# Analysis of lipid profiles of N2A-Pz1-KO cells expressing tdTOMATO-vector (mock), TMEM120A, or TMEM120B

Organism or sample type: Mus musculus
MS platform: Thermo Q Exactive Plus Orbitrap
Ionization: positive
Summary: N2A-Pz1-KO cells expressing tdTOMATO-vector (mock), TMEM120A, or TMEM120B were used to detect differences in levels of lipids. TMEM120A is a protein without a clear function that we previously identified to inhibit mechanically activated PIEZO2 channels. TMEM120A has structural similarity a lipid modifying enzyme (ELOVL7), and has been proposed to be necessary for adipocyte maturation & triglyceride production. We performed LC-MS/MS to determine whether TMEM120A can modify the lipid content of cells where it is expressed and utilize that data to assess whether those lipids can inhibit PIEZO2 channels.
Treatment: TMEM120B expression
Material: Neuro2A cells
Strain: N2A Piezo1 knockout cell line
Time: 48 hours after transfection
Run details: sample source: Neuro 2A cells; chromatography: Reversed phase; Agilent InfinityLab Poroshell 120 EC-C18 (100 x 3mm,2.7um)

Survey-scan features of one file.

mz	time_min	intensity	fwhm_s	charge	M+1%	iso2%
474.2842	6.61	3.3e6	12	1	29	4
488.2997	6.61	1.4e6	12	1	28	5
404.2060	6.61	1.0e7	12	1	25	3
387.1794	6.61	6.7e6	12	1	25	3
432.2372	6.61	2.3e6	12	1	26	4
409.1611	6.61	2.1e6	12	1	24	3
319.1857	6.70	7.1e5	11	1	16	-
318.2805	7.02	1.1e6	12	1	18	-
327.0075	7.19	7.0e5	60	-	-	-
337.1039	7.34	1.8e6	57	1	20	2
402.2268	7.34	7.8e5	50	1	26	-
315.1221	7.35	1.6e6	58	1	20	2
502.3155	7.36	9.8e5	12	1	33	6
432.2373	7.37	2.3e6	11	1	27	4
332.1486	7.37	1.8e6	58	-	-	-
415.2107	7.38	1.4e6	11	1	26	-
304.2992	7.45	1.2e6	12	1	23	-
387.1924	7.68	1.1e6	12	1	22	2
304.2841	7.78	9.1e5	18	1	18	2
316.3203	7.93	1.5e6	31	1	23	2
327.0773	7.96	1.5e6	13	-	-	-
449.9108	8.04	1.1e6	24	1	10	44
434.8814	8.04	9.7e5	24	-	-	-
428.8905	8.05	1.5e6	23	-	-	-
447.9138	8.05	1.4e6	23	-	-	-
450.8721	8.06	8.2e5	22	-	-	-
445.9168	8.06	7.3e5	23	-	-	-
430.8874	8.07	2.9e6	23	-	-	-
452.8691	8.07	1.6e6	23	1	10	82
432.8843	8.08	2.3e6	23	-	-	-
430.2580	8.12	6.3e6	21	1	28	-
365.1350	8.12	4.8e6	20	1	22	-
361.1830	8.12	1.4e6	20	-	-	-
332.3303	8.12	1.1e6	11	1	28	-
416.2422	8.12	8.1e5	21	1	27	-
444.2735	8.13	3.7e6	20	1	30	-
343.1532	8.15	1.0e7	21	1	22	-
360.1797	8.15	6.6e6	21	-	-	-
388.2109	8.18	1.5e6	21	-	-	-
372.3099	8.18	7.1e5	12	1	23	3
496.2660	8.24	7.7e5	20	1	24	4
352.3050	8.27	1.1e6	23	-	-	-
308.2788	8.38	2.7e6	20	1	18	2
399.2496	8.46	7.0e6	14	1	20	2
500.3700	8.46	3.1e6	15	-	-	-
486.3544	8.46	2.7e6	15	1	23	-
621.3021	8.46	1.2e6	17	1	34	-
603.2916	8.46	9.4e5	11	1	35	-
378.2478	8.46	5.8e7	15	1	20	2
406.2789	8.46	6.5e6	17	-	-	-
450.3321	8.46	9.0e5	18	1	15	-
361.2212	8.48	8.3e7	15	1	20	2
383.2029	8.48	2.4e7	17	1	22	-
462.3415	8.48	1.7e7	17	1	26	-
366.2629	8.48	8.3e5	21	-	-	-
501.3733	8.48	8.3e5	13	1	15	-
448.3259	8.49	2.6e7	18	1	26	-
399.1770	8.49	8.5e5	16	-	-	-
570.2815	8.50	8.9e5	16	1	36	-
743.4171	8.51	6.0e6	12	1	40	-
434.3103	8.51	3.3e6	18	1	27	-
407.2823	8.51	1.4e6	17	-	-	-
314.3409	8.51	9.6e5	12	-	-	-
392.2632	8.51	7.7e5	16	-	-	-
330.3358	8.52	1.2e6	12	1	22	-
301.1403	8.53	9.0e5	20	-	-	-
468.3075	8.56	1.2e7	11	1	24	3
490.2895	8.56	1.3e6	13	-	-	-
500.2761	8.79	3.6e6	12	1	28	5
496.3294	8.79	8.8e5	19	-	-	-
528.2924	8.81	1.1e6	26	1	26	5
339.2888	8.83	8.6e5	19	1	23	-
590.4253	8.84	7.0e5	12	1	36	-
516.3053	8.86	3.2e6	15	1	26	4
494.3233	8.87	2.0e7	20	1	27	-
599.3181	8.87	2.8e6	11	1	29	6
581.3075	8.87	2.3e6	12	1	29	-
312.2526	8.87	7.8e5	13	-	-	-
452.2764	8.90	1.3e7	13	1	23	3
476.2765	8.90	1.3e6	20	1	26	4
474.2584	8.90	1.1e6	13	-	-	-
546.3992	8.90	7.7e5	13	1	35	6
524.2975	8.91	3.8e6	19	1	25	5
403.2319	8.94	3.0e6	13	-	-	-
369.1243	8.95	7.0e5	12	-	-	-
504.3521	8.96	8.0e5	12	-	-	-
490.3368	8.97	1.1e6	13	1	30	6
482.3233	8.98	3.0e6	11	1	24	4
400.3414	9.00	2.4e6	12	1	24	-
511.3022	9.00	1.2e6	12	1	30	-
502.3726	9.00	7.2e5	12	-	-	-
386.3984	9.10	1.3e6	12	1	27	4
304.2475	9.10	6.1e6	12	1	17	2
568.3386	9.10	1.7e6	13	1	31	4
566.3206	9.10	9.2e5	12	1	28	-
544.3388	9.11	4.7e6	20	1	30	5
542.3208	9.11	1.1e6	15	1	28	-
309.2028	9.11	7.3e5	13	-	-	-
520.3389	9.12	5.7e6	15	1	29	5
342.3723	9.19	1.5e6	11	1	26	3
437.2655	9.19	7.4e5	14	-	-	-
526.2919	9.22	9.8e6	18	1	28	5
548.2738	9.22	9.0e5	19	1	33	5
502.2918	9.23	3.3e7	12	1	28	4
478.2921	9.23	1.8e7	13	1	25	4
524.2739	9.23	2.9e6	18	-	-	-
426.3569	9.23	1.7e6	15	1	28	-
508.3387	9.23	1.6e6	13	1	30	5
306.2632	9.24	1.0e6	12	-	-	-
525.2773	9.25	8.0e5	12	-	-	-
358.3672	9.26	1.9e6	13	1	24	3
466.2922	9.32	1.1e6	12	1	27	4
614.4825	9.33	7.4e5	16	1	34	9
570.3543	9.37	1.7e6	12	1	33	-
518.3212	9.40	1.4e7	13	1	26	4
496.3391	9.41	8.1e7	12	1	27	5
570.4565	9.41	8.9e5	15	-	-	-
601.3336	9.43	3.2e6	11	1	30	7
583.3230	9.43	2.8e6	11	1	30	6
1017.6861	9.43	7.4e5	6	1	60	22
546.3542	9.44	2.8e6	17	1	32	19
475.2966	9.44	1.0e6	11	1	28	6
528.3072	9.48	9.0e6	11	1	31	4
526.3126	9.49	4.1e6	13	1	26	-
307.2261	9.49	2.2e6	11	-	-	-
526.4301	9.49	8.1e5	18	-	-	-
454.2921	9.52	3.2e6	11	1	25	-
371.2038	9.52	1.7e6	12	1	14	-
430.3883	9.52	1.4e6	12	1	29	-
375.1559	9.54	1.8e6	11	-	-	-
353.1740	9.54	1.5e6	12	1	25	4
370.2005	9.55	6.9e6	12	-	-	-
504.3076	9.57	1.5e7	18	1	28	4
339.2887	9.58	1.0e6	13	-	-	-
551.3801	9.61	2.2e6	12	1	24	4
529.3979	9.61	9.8e6	12	1	28	5
544.3363	9.62	2.0e7	16	1	28	-
522.3548	9.63	1.2e8	14	1	29	5
1043.7017	9.63	1.3e6	6	1	58	20
464.2919	9.67	8.1e5	11	1	31	-
450.2760	9.68	8.5e5	12	1	32	-
482.4040	9.70	8.3e5	16	1	31	-
487.3512	9.72	1.2e6	12	1	25	-
480.3080	9.75	7.5e7	12	1	26	4
959.6078	9.76	1.5e6	8	1	55	17
315.1736	9.76	9.9e5	11	1	22	-
572.3699	9.79	1.1e6	10	1	29	7
438.3782	9.80	7.0e5	16	-	-	-
482.3592	9.82	3.1e7	10	1	27	4
650.4378	9.82	1.3e6	16	1	39	9
504.3413	9.83	4.6e6	10	1	28	4
346.2582	9.83	7.8e5	24	1	24	-
510.3546	9.84	9.8e5	11	1	31	-
529.5292	9.86	7.1e5	11	-	-	-
556.3963	9.87	3.4e6	11	1	31	6
578.3782	9.87	1.2e6	9	1	36	6
428.3728	9.87	1.0e6	10	1	30	5
530.3233	9.92	4.6e6	11	1	32	5
440.3130	9.97	2.5e6	11	1	25	3
548.3702	9.99	2.0e6	22	1	31	-
302.2450	10.02	1.0e6	11	1	19	-
508.3756	10.03	7.5e6	12	1	30	5
530.3572	10.03	1.0e6	11	1	31	5
536.3704	10.03	7.1e5	13	1	33	5
582.4123	10.08	7.4e5	13	1	34	6
506.3238	10.12	8.2e6	21	1	29	5
659.2862	10.18	1.4e6	10	1	39	8
682.3622	10.18	1.1e6	11	1	41	8
654.3310	10.19	5.7e6	11	1	36	8
637.3044	10.19	3.6e6	11	1	36	7
738.4247	10.19	2.0e6	12	1	41	10
724.4091	10.19	1.9e6	12	1	41	10
546.3524	10.29	4.6e6	12	1	30	5
524.3706	10.30	2.7e7	11	1	30	5
482.3236	10.42	6.4e6	11	1	26	4
504.3059	10.42	8.5e5	11	1	23	-
696.4800	10.44	1.3e6	12	1	38	9
532.3390	10.44	1.3e6	13	1	29	5
550.3860	10.45	8.7e6	13	1	32	6
572.3679	10.47	1.7e6	11	-	-	-
440.4093	10.53	1.1e6	12	1	29	4
348.2740	10.56	9.7e5	12	1	19	-
353.2656	10.57	3.7e6	11	1	22	2
508.3395	10.57	1.2e7	16	1	28	5
331.2838	10.57	2.8e6	11	1	21	2
348.3103	10.57	1.8e6	11	1	20	-
313.2732	10.57	1.1e6	11	1	21	-
304.2606	10.58	9.5e5	13	1	20	-
530.3212	10.61	1.5e6	19	-	-	-
510.3912	10.72	8.7e6	12	1	29	5
532.3731	10.73	1.4e6	11	1	28	5
584.4278	10.76	8.4e5	11	1	33	-
379.2812	10.78	2.4e6	12	1	24	-
374.3259	10.78	2.2e6	11	-	-	-
309.2418	10.79	1.7e6	10	1	21	2
357.2993	10.79	1.7e6	11	1	23	3
413.3230	10.83	1.2e7	11	1	25	3
408.3678	10.83	6.2e6	11	1	25	3
391.3411	10.83	5.2e6	10	1	25	3
436.3990	10.83	1.0e6	10	1	28	4
468.3443	10.85	1.9e6	11	1	26	4
534.3548	10.85	1.6e6	12	1	32	5
346.2736	10.99	3.2e6	10	-	-	-
724.5114	10.99	7.1e5	10	1	39	11
692.4851	10.99	7.0e5	12	1	42	10
439.3388	11.00	2.0e6	13	1	28	4
434.3835	11.02	1.6e6	14	1	25	-
347.2769	11.02	7.6e5	10	1	12	-
351.2289	11.02	1.2e6	10	1	24	-
322.2736	11.03	2.0e6	11	-	-	-
327.2289	11.06	1.4e6	9	1	23	-
552.4018	11.15	9.3e5	12	1	30	7
473.4307	11.17	1.1e6	11	1	30	5
339.2864	11.18	1.3e7	12	1	21	2
317.3045	11.18	9.1e6	11	-	-	-
406.3521	11.18	7.2e5	11	1	24	-
408.3078	11.18	7.2e5	11	-	-	-
334.3311	11.21	5.5e6	11	1	22	-
318.3078	11.21	2.0e6	11	1	9	-
348.2891	11.27	2.0e6	14	1	24	3
306.2762	11.34	1.2e6	15	1	20	-
578.4173	11.35	7.3e5	17	1	33	-
360.3466	11.39	3.7e6	11	1	23	3
365.3020	11.39	3.7e6	12	1	23	2
343.3201	11.39	2.9e6	11	1	23	3
536.3705	11.44	3.0e6	15	1	30	-
310.3099	11.44	1.3e6	11	-	-	-
341.3045	11.44	7.8e5	13	1	23	-
359.3150	11.45	2.8e6	11	1	23	-
376.3415	11.45	2.6e6	11	1	23	-
432.3314	11.47	3.8e6	11	1	24	3
437.2867	11.47	1.0e6	11	1	24	-
381.2968	11.48	2.9e6	12	1	22	-
327.2266	11.61	9.6e5	11	-	-	-
436.3991	11.67	7.8e6	11	1	28	3
419.3724	11.67	4.9e6	11	1	25	3
441.3543	11.68	8.8e6	12	1	26	4
464.4303	11.68	1.0e6	10	1	28	5
350.3048	11.72	8.6e5	10	1	25	-
391.2836	11.76	1.1e7	11	1	26	3
478.3884	11.76	6.0e6	11	1	32	5
492.4040	11.76	4.0e6	12	1	32	6
436.3417	11.76	1.3e6	11	-	-	-
464.3728	11.76	6.9e5	11	-	-	-
413.2656	11.78	1.7e6	11	-	-	-
736.5111	11.80	3.5e6	12	1	45	11
371.3150	11.83	7.3e6	11	1	24	3
416.3727	11.83	1.2e6	11	1	27	4
458.4196	11.85	3.0e6	11	1	31	5
388.3415	11.85	2.1e6	11	1	24	3
472.4354	11.85	2.0e6	11	1	31	6
393.2965	11.85	1.5e6	11	-	-	-
365.3021	11.85	9.5e5	10	1	25	-
325.3095	11.86	1.8e6	11	-	-	-
468.4404	11.87	7.1e5	12	1	31	5
678.9025	11.92	3.5e6	10	2	79	-
341.3521	11.93	8.7e5	11	1	22	-
762.5266	11.95	1.8e6	12	1	46	10
577.3631	11.99	1.1e6	11	2	72	-
1153.7190	12.00	7.6e5	10	1	56	26
390.3933	12.01	8.5e5	10	1	25	-
360.2891	12.01	7.6e5	10	1	26	-
345.3356	12.02	1.0e7	11	1	23	-
362.3622	12.02	8.5e6	11	1	23	3
606.4483	12.02	8.3e5	14	1	37	8
367.3175	12.04	1.2e7	11	1	23	3
312.3254	12.05	1.1e6	24	1	20	-
336.2892	12.11	1.3e6	10	1	23	3
540.4251	12.18	4.5e6	11	-	-	-
383.3988	12.20	3.0e6	12	1	28	4
774.2796	12.20	1.2e6	36	1	31	-
338.3411	12.21	3.1e7	12	1	24	3
541.4285	12.21	1.5e6	11	1	18	-
722.5317	12.21	1.5e6	12	1	41	-
675.6750	12.21	1.2e6	7	1	44	11
360.3229	12.22	9.1e6	10	1	24	3
329.2421	12.22	7.3e5	12	-	-	-
488.3938	12.26	1.1e6	11	-	-	-
460.3625	12.27	7.1e6	11	1	27	-
465.3179	12.27	1.9e6	9	1	30	-
362.3046	12.29	7.5e5	11	-	-	-
934.6388	12.29	8.0e5	9	1	61	20
530.4408	12.33	7.0e5	15	1	35	-
876.5582	12.41	1.0e6	11	1	54	-
350.3022	12.42	1.3e6	9	1	21	-
692.9180	12.42	1.2e6	8	2	83	-
852.5581	12.42	1.0e6	16	1	51	15
575.5025	12.42	7.4e5	16	1	40	9
328.3203	12.44	1.1e7	11	1	22	2
441.2967	12.44	1.5e6	23	1	31	-
507.4231	12.48	1.7e6	19	1	16	-
478.3672	12.48	6.9e5	12	1	36	7
506.4197	12.50	5.1e6	20	-	-	-
902.5736	12.50	4.6e6	13	1	54	-
882.5686	12.50	1.4e6	26	-	-	-
419.3148	12.51	1.1e7	22	1	30	4
520.4353	12.51	3.0e6	20	1	36	7
625.5179	12.51	1.6e6	13	1	45	11
464.3727	12.51	1.5e6	22	1	31	-
907.5289	12.51	1.4e6	12	1	52	-
675.5423	12.53	3.3e6	12	1	42	9
764.5421	12.53	2.5e6	16	1	48	-
883.5720	12.53	7.4e5	26	-	-	-
759.5860	12.55	2.0e6	10	1	45	-
570.5463	12.55	1.4e6	11	-	-	-
594.4718	12.56	1.3e6	11	1	35	11
397.3821	12.56	8.4e5	10	1	30	-
339.2887	12.58	2.0e6	15	1	23	3
780.5368	12.59	3.9e6	28	1	46	-
353.3406	12.59	1.0e6	10	-	-	-
678.5055	12.60	2.1e7	12	1	41	10
700.4873	12.60	1.9e6	10	1	38	8
608.4638	12.62	3.4e6	13	1	36	7
792.5734	12.63	2.8e6	16	1	49	12
522.5963	12.64	1.2e6	13	1	39	8
775.5469	12.65	1.8e6	13	1	47	13
797.5286	12.65	1.3e6	14	1	45	-
757.5363	12.66	9.2e5	13	1	48	14
878.5738	12.68	9.9e5	18	1	52	-
854.5734	12.69	2.2e6	12	1	49	12
342.3358	12.69	1.9e6	10	1	23	-
859.5289	12.70	7.3e5	9	1	48	-
701.5577	12.74	7.9e6	15	1	42	10
806.5524	12.74	1.8e6	24	-	-	-
726.5027	12.78	1.3e6	11	1	44	7
340.3565	12.78	1.2e6	11	-	-	-
807.5558	12.78	9.2e5	23	-	-	-
784.5083	12.78	7.9e5	13	1	46	-
577.5179	12.79	3.6e6	12	1	39	9
885.5445	12.79	2.2e6	13	1	56	-
880.5891	12.80	9.5e6	15	1	51	16
771.5128	12.80	8.8e5	10	1	40	11
704.5208	12.81	3.0e7	13	1	42	11
766.5575	12.81	5.0e6	15	1	46	13
863.5626	12.81	3.9e6	15	1	51	14
749.5311	12.81	1.1e6	11	1	42	-
762.5262	12.81	7.9e6	15	-	-	-
750.5625	12.81	1.1e6	14	-	-	-
764.5315	12.81	7.6e5	14	-	-	-
689.5577	12.82	4.7e6	11	1	43	10
928.5888	12.83	7.3e5	11	1	55	-
801.5961	12.84	1.4e6	12	1	51	13
429.3718	12.85	4.7e6	10	1	30	5
763.5296	12.85	3.5e6	14	-	-	-
706.9331	12.86	1.5e6	9	2	84	-
904.5889	12.87	1.8e7	11	1	52	-
627.5333	12.87	7.3e6	11	1	43	10
603.5334	12.87	5.9e6	16	1	45	11
887.5627	12.87	5.7e6	11	1	52	-
909.5441	12.87	2.7e6	12	1	54	-
692.5212	12.87	2.7e6	16	-	-	-
778.5363	12.87	8.6e5	11	1	52	-
910.5990	12.87	6.9e5	18	-	-	-
693.5246	12.90	1.1e6	17	1	22	-
754.5366	12.91	2.6e6	11	1	47	11
554.4405	12.93	1.3e6	10	-	-	-
836.5418	12.93	6.3e6	13	1	54	-
788.5419	12.93	4.7e6	15	1	47	11
568.4561	12.93	2.6e6	10	1	38	9
664.5263	12.93	1.7e6	10	1	42	-
730.5364	12.94	1.8e7	13	1	45	11
812.5419	12.94	2.3e6	12	-	-	-
930.6049	12.94	1.2e6	13	1	57	-
668.6175	12.94	8.3e5	12	1	53	15
569.5605	12.96	3.1e6	11	1	40	7
813.5452	12.97	1.1e6	13	-	-	-
810.5744	12.99	2.0e6	17	-	-	-
804.5522	12.99	9.0e5	11	1	53	-
550.6275	13.03	2.7e6	12	-	-	-
838.5577	13.05	4.8e6	15	1	53	-
447.3460	13.05	3.5e6	11	1	30	5
534.4508	13.05	1.4e6	8	1	35	-
703.5739	13.06	9.5e7	10	1	44	11
718.5362	13.06	3.4e6	15	1	50	-
551.6309	13.06	1.1e6	11	-	-	-
548.4665	13.06	8.4e5	9	1	36	-
725.5549	13.06	3.5e6	8	1	44	10
748.5470	13.06	1.0e6	14	-	-	-
808.5681	13.07	1.5e7	18	1	48	-
830.5505	13.07	7.2e5	17	-	-	-
690.5424	13.09	1.6e6	12	-	-	-
873.5834	13.09	1.0e6	9	1	52	16
906.6047	13.12	7.4e6	14	1	52	-
629.5493	13.12	3.9e6	10	1	48	10
889.5786	13.12	2.6e6	12	1	53	-
691.5458	13.12	7.2e5	15	1	23	-
706.5367	13.13	1.1e8	11	1	42	10
882.6049	13.13	5.5e6	12	1	54	15
728.5184	13.13	4.0e6	9	1	43	-
911.5605	13.13	1.0e6	15	1	57	-
865.5783	13.14	3.2e6	12	1	48	-
814.5580	13.14	2.1e6	15	-	-	-
756.5523	13.16	4.8e6	18	1	47	12
766.5939	13.17	8.0e6	10	1	46	13
744.5520	13.17	2.0e6	14	1	46	14
738.6449	13.18	1.0e7	10	1	44	11
834.5837	13.18	4.7e6	18	1	48	13
815.5610	13.18	1.1e6	15	1	24	-
932.6208	13.18	7.5e5	10	1	56	-
605.5493	13.19	5.4e6	13	1	42	-
